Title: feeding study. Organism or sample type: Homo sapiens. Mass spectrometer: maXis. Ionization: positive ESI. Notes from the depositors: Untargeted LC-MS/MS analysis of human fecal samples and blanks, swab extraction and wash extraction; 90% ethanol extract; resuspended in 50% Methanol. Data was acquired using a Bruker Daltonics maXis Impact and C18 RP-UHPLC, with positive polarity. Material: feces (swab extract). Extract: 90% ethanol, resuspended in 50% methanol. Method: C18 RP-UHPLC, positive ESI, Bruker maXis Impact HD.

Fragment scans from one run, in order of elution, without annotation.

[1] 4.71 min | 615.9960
Intense (30-100%) | 133.079 89.054 177.103 102.062
Moderate (5-30%) | 124.074 144.069 166.081 221.127 80.050 87.039 146.086 103.034 614.305 188.093 73.024 613.308 131.063 134.082 180.093 393.189 178.105 613.974 155.092 175.087 117.084
Faint (0-5%) | 168.097 437.214 349.164

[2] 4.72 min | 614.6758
Intense (30-100%) | 180.092 133.079 89.055 177.103 303.154
Moderate (5-30%) | 124.073 102.062 181.096 144.069 304.159 166.080 146.086 221.127 87.039 80.050 73.024 155.091 182.099 486.233 305.161 393.190 134.082 188.092 481.239 131.063 103.033
Faint (0-5%) | 287.129 175.088

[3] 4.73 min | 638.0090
Intense (30-100%) | 133.076 89.053 177.100 124.072
Moderate (5-30%) | 102.060 80.049 146.083 87.038 155.088 73.023 144.067 221.123 166.078 134.080 131.061 117.083
Faint (0-5%) | 213.108 175.084 111.065 113.052 168.095 188.091 210.102 90.056 199.111 115.068 635.305 265.147

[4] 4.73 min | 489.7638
Intense (30-100%) | 89.053 133.076 102.060 124.072 73.023 177.100
Moderate (5-30%) | 80.048 87.038 146.083 180.090 134.079 174.060 131.061 111.065
Faint (0-5%) | 155.090 144.068 152.051 196.072 90.056 115.067 166.078 481.230 221.123 117.082 355.240 303.150 73.060 277.078

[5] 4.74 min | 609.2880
Intense (30-100%) | 180.089 303.150
Moderate (5-30%) | 181.093 304.153 124.068 484.211
Faint (0-5%) | 133.077 182.069 317.129 89.053 287.120 164.060 485.213 347.136 177.100 486.225 182.094 361.151 102.060 305.156 166.076

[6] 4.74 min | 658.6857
Intense (30-100%) | 133.076 89.053 177.100
Moderate (5-30%) | 166.079 144.067 102.060 124.072 221.123 188.090 155.089 146.083 80.049 87.038 73.023 131.062 210.101 117.083 168.095 134.079 175.084
Faint (0-5%) | 613.299 569.274 103.031 481.229 178.105

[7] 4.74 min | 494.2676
Intense (30-100%) | 133.076 89.053 177.100 102.060 73.023 124.072
Moderate (5-30%) | 80.049 87.038 180.089 437.207 146.083 144.067 481.232 393.183 174.059 186.080 221.122 134.079 117.082 166.079 233.056 131.060
Faint (0-5%) | 251.065 168.096 159.104 203.103 161.054 201.034

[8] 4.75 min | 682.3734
Intense (30-100%) | 133.078 89.054 177.102
Moderate (5-30%) | 102.061 124.073 87.039 146.085 155.090 144.069 166.080 73.024 80.050 221.125 134.081 188.092 175.086 131.062 117.084
Faint (0-5%) | 178.106 90.057 113.053 679.665 210.105 111.066 679.999 265.150 168.096 199.114

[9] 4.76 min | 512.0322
Intense (30-100%) | 133.078 89.054 177.102 102.061 124.073
Moderate (5-30%) | 73.024 80.050 87.039 146.085 131.062 134.081 221.128
Faint (0-5%) | 155.090 144.068 111.066 117.084 90.057 166.081 115.068 196.074 178.106 481.238 137.054 159.092 168.098 174.062 175.087 277.081

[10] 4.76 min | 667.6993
Intense (30-100%) | 133.078 89.054 177.102
Moderate (5-30%) | 124.073 102.061 87.039 146.085 144.069 80.050 155.090 166.080 221.125 73.023 134.081 131.063 175.086
Faint (0-5%) | 117.084 188.092 111.066 180.091 90.058 178.105 207.100 664.654 113.054 115.068 665.325 265.150

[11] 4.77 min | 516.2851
Intense (30-100%) | 133.078 89.054 177.102 102.062 124.073
Moderate (5-30%) | 73.024 80.049 87.039 144.068 146.085 437.212 221.125 134.081 155.090 131.063 349.164 481.234 166.080 174.063
Faint (0-5%) | 393.186 287.132 137.052 178.105 111.066 103.034 199.082 117.083 168.099

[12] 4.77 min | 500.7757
Intense (30-100%) | 133.078 89.054 102.061 73.024 177.102
Moderate (5-30%) | 124.073 87.039 80.049 201.035 166.078 146.087 134.082 180.093 131.062 221.125
Faint (0-5%) | 111.066 117.084 169.076 155.089 144.068 174.063 345.126 481.236 255.194 103.032 115.068 159.089 139.044

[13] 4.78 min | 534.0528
Intense (30-100%) | 133.080 89.056 102.063 124.075 177.105 73.025
Moderate (5-30%) | 80.051 87.040 146.088 265.107 337.142 144.071 221.129 155.092 131.064 134.083 90.059 111.068
Faint (0-5%) | 113.054 166.082 178.108 247.097 115.071 175.087 174.065 117.086 481.245 525.268

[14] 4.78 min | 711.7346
Intense (30-100%) | 133.080 89.056 177.105
Moderate (5-30%) | 124.076 102.063 144.071 146.088 166.082 155.092 221.129 87.040 80.051 73.025 131.064 188.096 134.084 175.088
Faint (0-5%) | 117.086 178.108 199.117 168.099 709.364 210.109 111.068 113.055 232.119 180.093 159.096

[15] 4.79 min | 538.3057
Intense (30-100%) | 133.080 89.056 177.105 124.075 102.063
Moderate (5-30%) | 265.108 73.025 80.051 337.141 87.040 146.087 144.070 247.097 221.129 166.082 393.195 155.092 437.217 481.243 168.100 536.335 103.035 525.266 255.107 117.086 134.083
Faint (0-5%) | 189.093 131.064

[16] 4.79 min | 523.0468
Intense (30-100%) | 89.056 133.080 177.104 124.075 102.063
Moderate (5-30%) | 73.025 87.040 80.051 146.088 155.093 134.083 221.128 131.063
Faint (0-5%) | 103.034 180.093 117.085 166.081 111.069 90.059 159.094 393.190 301.143 144.071 147.031 152.052 113.055 115.070 481.241

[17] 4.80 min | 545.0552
Intense (30-100%) | 133.080 89.056 299.163 177.104 102.063 124.075
Moderate (5-30%) | 73.025 80.051 87.040 146.088 300.166 155.092 134.083 131.065 422.227 423.233 144.070 221.130
Faint (0-5%) | 166.082 90.059 111.068 117.085 178.108 525.267 297.148 168.100 175.089 393.193

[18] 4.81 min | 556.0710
Intense (30-100%) | 133.082 89.057 102.064 177.107 124.076
Moderate (5-30%) | 73.026 80.052 146.089 87.041 144.073 155.095 221.131 134.085 131.066
Faint (0-5%) | 117.087 166.084 115.072 111.069 168.101 90.060 178.109 175.090 113.056 393.199 159.098 525.274 481.248 437.223

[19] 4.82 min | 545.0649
Intense (30-100%) | 299.167
Moderate (5-30%) | 133.081 89.056 300.170 102.064 177.106 422.231 124.077 423.237
Faint (0-5%) | 73.026 144.075 80.052 87.041 229.090 301.148 146.089 159.087 156.076 183.087 166.083 111.069 131.066

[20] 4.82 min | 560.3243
Intense (30-100%) | 133.082 89.057 124.076 177.107 102.064
Moderate (5-30%) | 73.026 80.052 87.041 146.089 221.132 144.073 166.084 155.095 134.085 131.066 437.221 90.060 168.102
Faint (0-5%) | 117.087 481.247 525.274 393.199 196.080 103.036 115.074 201.040 349.175 178.110

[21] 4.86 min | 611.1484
Intense (30-100%) | 133.091 89.063 177.120 102.072 124.086
Moderate (5-30%) | 180.110 73.031 87.048 146.100 80.058 155.106 144.083 303.184 221.148 134.095 131.076
Faint (0-5%) | 166.097 117.096 175.104 181.113 90.066 111.077 168.114 178.123 115.080 159.108 113.064 188.111

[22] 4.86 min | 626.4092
Intense (30-100%) | 133.091 89.063 177.120 102.072 124.086
Moderate (5-30%) | 146.100 87.048 144.083 73.031 166.097 80.058 221.148 155.105 168.114 131.076 134.094 175.104 117.096 188.111
Faint (0-5%) | 437.254 178.123 613.370 349.199 393.226 569.339 190.128 90.067 113.064

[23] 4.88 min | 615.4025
Intense (30-100%) | 133.091 89.063 177.120 124.086 102.072
Moderate (5-30%) | 73.032 87.047 146.100 80.058 144.083 180.109 166.097 221.148 155.105 131.076 168.115 117.096 175.102 134.095
Faint (0-5%) | 90.067 178.123 103.043 437.258 113.064 181.112 188.110 393.227 190.128

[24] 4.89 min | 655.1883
Intense (30-100%) | 133.094 89.065 177.123 102.074 124.088
Moderate (5-30%) | 146.103 87.049 80.059 73.033 155.109 221.152 131.078 144.085 134.097 117.098
Faint (0-5%) | 168.117 175.107 166.100 111.079 90.068 113.066 178.126 115.082 159.111 199.138 188.115 265.181 190.133

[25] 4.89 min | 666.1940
Intense (30-100%) | 133.094 89.065 177.123 124.088 102.074
Moderate (5-30%) | 146.103 80.059 87.049 73.033 155.108 221.152 131.078 134.097 144.086 117.098
Faint (0-5%) | 168.118 166.100 175.107 178.127 111.079 113.066 90.068 115.082 199.138 159.112 188.115 265.182 73.069

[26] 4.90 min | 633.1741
Intense (30-100%) | 133.094 89.065 177.123 124.088 102.074
Moderate (5-30%) | 80.059 73.032 146.103 87.049 155.109 134.097 221.151 131.078 117.098
Faint (0-5%) | 175.106 144.086 111.079 90.068 168.117 113.065 178.126 115.082 159.111 73.069 307.189 166.099 355.286 199.137

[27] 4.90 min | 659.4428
Intense (30-100%) | 133.094 89.065 177.123 124.088 102.074
Moderate (5-30%) | 146.102 87.049 144.086 221.152 73.033 80.059 155.108 166.100 134.098 131.078 168.117 188.114 117.098
Faint (0-5%) | 175.107 178.126 199.138 111.080 393.233 657.409 190.132 90.069 159.110 613.381

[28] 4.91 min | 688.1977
Intense (30-100%) | 133.091 89.063 177.120 124.086 102.072
Moderate (5-30%) | 146.100 87.048 73.031 80.058 155.106 221.148 131.075 117.096 134.095 175.103 144.083 168.114
Faint (0-5%) | 166.097 178.123 199.134 113.064 90.067 111.077 115.080 159.108 188.111 265.176 190.128

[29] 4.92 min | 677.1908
Intense (30-100%) | 133.091 89.063 177.120 102.072 124.086
Moderate (5-30%) | 146.100 87.048 155.106 80.058 73.031 221.148 131.075 117.096 134.095
Faint (0-5%) | 168.113 175.104 111.078 144.083 178.123 199.134 113.064 90.067 115.080 166.096 265.176 159.108 190.127 73.068

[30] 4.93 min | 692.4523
Intense (30-100%) | 133.091 89.063 177.120 124.086 102.072
Moderate (5-30%) | 146.100 87.048 73.031 144.083 80.058 221.148 166.097 155.106 134.095 131.075 168.114 178.123
Faint (0-5%) | 117.096 175.103 113.065 188.111 115.080 199.134 90.067 190.129 481.284 393.225 437.254

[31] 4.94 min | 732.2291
Intense (30-100%) | 133.092 89.064 177.121 124.086 102.072
Moderate (5-30%) | 146.101 87.048 155.106 73.032 80.058 221.149 131.076 117.096 168.115 134.095 175.104
Faint (0-5%) | 113.065 144.084 199.134 178.124 111.078 159.109 166.098 115.080 90.067 265.177 190.129 73.068

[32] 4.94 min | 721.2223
Intense (30-100%) | 133.092 89.064 177.120 124.086 102.072
Moderate (5-30%) | 146.100 155.106 87.048 80.058 73.031 221.149 131.076 117.096 168.115 134.095 175.105
Faint (0-5%) | 199.135 113.065 178.124 111.078 144.084 159.109 115.080 90.067 190.129 265.177 73.068 166.097

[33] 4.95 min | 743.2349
Intense (30-100%) | 133.092 89.064 177.120 124.086 102.072
Moderate (5-30%) | 146.100 155.106 87.048 80.058 73.032 221.149 131.076 168.115 134.095 117.096 175.104
Faint (0-5%) | 178.124 199.135 113.065 144.084 111.078 90.067 159.109 115.081 190.129 166.098 265.178 219.133

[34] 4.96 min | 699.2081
Intense (30-100%) | 133.092 89.064 177.120 124.086 102.072
Moderate (5-30%) | 146.100 73.032 87.047 155.106 80.058 221.148 134.095 131.077 175.104 117.096 168.114
Faint (0-5%) | 111.078 199.135 90.067 159.109 115.081 178.124 113.065 73.068 144.085 265.177 219.133 166.096

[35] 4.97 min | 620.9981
Intense (30-100%) | 133.090 89.062 124.085 102.071 177.118
Moderate (5-30%) | 73.031 80.057 146.098 87.047 155.104 134.094 131.074 221.146 117.095
Faint (0-5%) | 175.102 111.076 168.112 113.063 90.066 159.107 115.079 178.122 199.132 73.067 144.081 71.051 265.173

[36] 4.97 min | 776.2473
Intense (30-100%) | 133.090 89.062 177.118 124.085 102.071
Moderate (5-30%) | 146.099 155.104 87.047 80.057 221.146 73.031 168.112 134.094 131.074 117.095 175.102 199.132
Faint (0-5%) | 113.063 178.121 159.107 115.079 265.174 90.066 144.081 111.076 166.095 190.126 219.130

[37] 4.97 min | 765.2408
Intense (30-100%) | 133.090 89.062 177.118 124.085
Moderate (5-30%) | 102.071 146.098 87.047 155.104 80.057 73.031 221.146 168.112 131.075 117.095 134.094 175.102
Faint (0-5%) | 199.132 113.063 159.107 178.121 111.076 115.079 90.066 219.130 190.127 265.175 144.081 166.095

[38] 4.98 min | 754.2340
Intense (30-100%) | 133.090 89.063 177.118 124.084 102.071
Moderate (5-30%) | 146.098 87.047 155.104 80.057 73.030 221.146 131.075 168.113 117.095 175.103 134.094
Faint (0-5%) | 199.132 113.063 178.122 115.078 111.076 90.065 159.107 144.081 265.173 190.126 219.129 166.095

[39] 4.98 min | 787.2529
Intense (30-100%) | 133.090 89.063 177.118 124.085 102.071
Moderate (5-30%) | 146.098 155.104 87.047 80.057 221.146 73.031 117.095 131.074 168.113 175.102 134.094
Faint (0-5%) | 199.132 113.063 178.122 159.107 111.077 115.079 190.126 265.174 144.081 219.130 90.066 73.067

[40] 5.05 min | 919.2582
Intense (30-100%) | 133.079 89.055 177.103 124.074
Moderate (5-30%) | 102.062 146.086 155.091 87.039 221.126 131.063 168.098 117.084 80.050 175.087 73.024 199.115 134.082 113.053
Faint (0-5%) | 265.151 190.110 178.106 159.093 144.069 166.081 115.069 219.111 303.155 161.108

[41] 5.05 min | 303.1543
Intense (30-100%) | 243.136
Moderate (5-30%) | 303.154 215.107 244.140 230.129 166.077 228.114 229.121 148.068 124.069 226.111 214.099 215.142
Faint (0-5%) | 180.093 231.134 227.108 213.092 120.074 274.117 202.112 174.082 198.117 216.110 288.131 199.122 246.124 257.152 187.113

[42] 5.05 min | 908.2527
Intense (30-100%) | 133.079 177.103 89.055 124.074
Moderate (5-30%) | 146.086 102.062 155.090 87.039 221.127 168.098 131.063 175.087 117.084 80.050 134.082 199.114 73.024
Faint (0-5%) | 113.053 159.094 265.150 144.069 190.110 178.106 166.081 219.110 188.093 115.069 161.109

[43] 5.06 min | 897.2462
Intense (30-100%) | 133.079 177.103 89.055 124.074
Moderate (5-30%) | 102.062 146.086 155.091 221.126 87.039 131.063 168.098 80.050 117.084 199.115 134.082 175.087 113.054 73.024
Faint (0-5%) | 178.106 190.110 166.082 115.068 144.069 265.150 159.093 219.111 161.109 90.058

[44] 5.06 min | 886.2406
Intense (30-100%) | 133.079 177.103 89.055 124.074
Moderate (5-30%) | 102.062 146.086 155.091 87.039 221.127 168.098 117.085 131.063 80.050 175.087 73.024 134.082 199.115
Faint (0-5%) | 113.054 265.150 159.093 178.104 157.077 166.080 190.110 115.069 90.058 144.069 188.093

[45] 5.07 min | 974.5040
Intense (30-100%) | 133.074 177.096 89.052 124.069
Moderate (5-30%) | 102.058 146.081 87.036 221.119 155.085 168.092 131.058 117.080 175.081 134.077 80.047 199.108 144.064 73.022 113.049 166.075
Faint (0-5%) | 265.142 188.086 159.087 190.103 219.104 178.100 115.065 161.103

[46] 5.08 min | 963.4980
Intense (30-100%) | 133.074 177.096 89.051
Moderate (5-30%) | 124.069 146.081 102.058 221.119 155.085 87.036 131.058 168.092 117.080 175.081 80.047 199.108 134.077 144.064 73.022 166.075 190.103 113.049
Faint (0-5%) | 178.100 265.142 159.087 219.104 161.103 243.129 188.087

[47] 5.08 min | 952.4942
Intense (30-100%) | 133.074 177.096 89.052 124.069
Moderate (5-30%) | 102.058 146.081 221.119 155.085 87.036 168.092 131.058 117.080 175.081 144.065 199.107 134.077 80.047 113.049 166.076 190.102
Faint (0-5%) | 265.142 73.022 178.100 219.102 188.087 161.102 159.087 157.071

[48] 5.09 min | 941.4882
Intense (30-100%) | 133.074 177.096 89.052
Moderate (5-30%) | 124.069 146.081 102.059 155.085 221.119 357.247 87.036 168.092 175.081 131.058 117.080 199.108 166.076 113.050 190.103 134.077 80.048 144.065 73.022 159.088
Faint (0-5%) | 188.087 358.250 265.140 178.099 115.065

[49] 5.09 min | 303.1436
Intense (30-100%) | 243.128
Moderate (5-30%) | 303.144 215.098 244.131 230.121 166.072 148.063 228.106 124.064 215.134 229.113 214.092 180.086 227.101
Faint (0-5%) | 226.102 274.110 213.084 231.127 106.057 120.070 267.126 216.103 202.106 199.116 187.108 198.110 257.143 159.077

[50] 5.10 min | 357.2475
Intense (30-100%) | 247.148 357.248 261.161 133.089 147.104 161.118 119.074 135.105 109.092 107.076 149.119 215.161 211.130 95.076 159.102 121.090 221.134 225.145 105.061 187.131 145.087
Moderate (5-30%) | 175.133 201.146 173.117 229.137 163.134 235.148 93.061

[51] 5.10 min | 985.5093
Intense (30-100%) | 133.074 177.096 89.052
Moderate (5-30%) | 124.069 102.058 146.081 221.119 87.036 168.092 175.080 144.064 155.085 131.058 117.081 166.076 188.086 265.142 134.078 190.103 113.049 210.098 80.047 178.099
Faint (0-5%) | 232.107 199.107 157.070 115.066 159.087
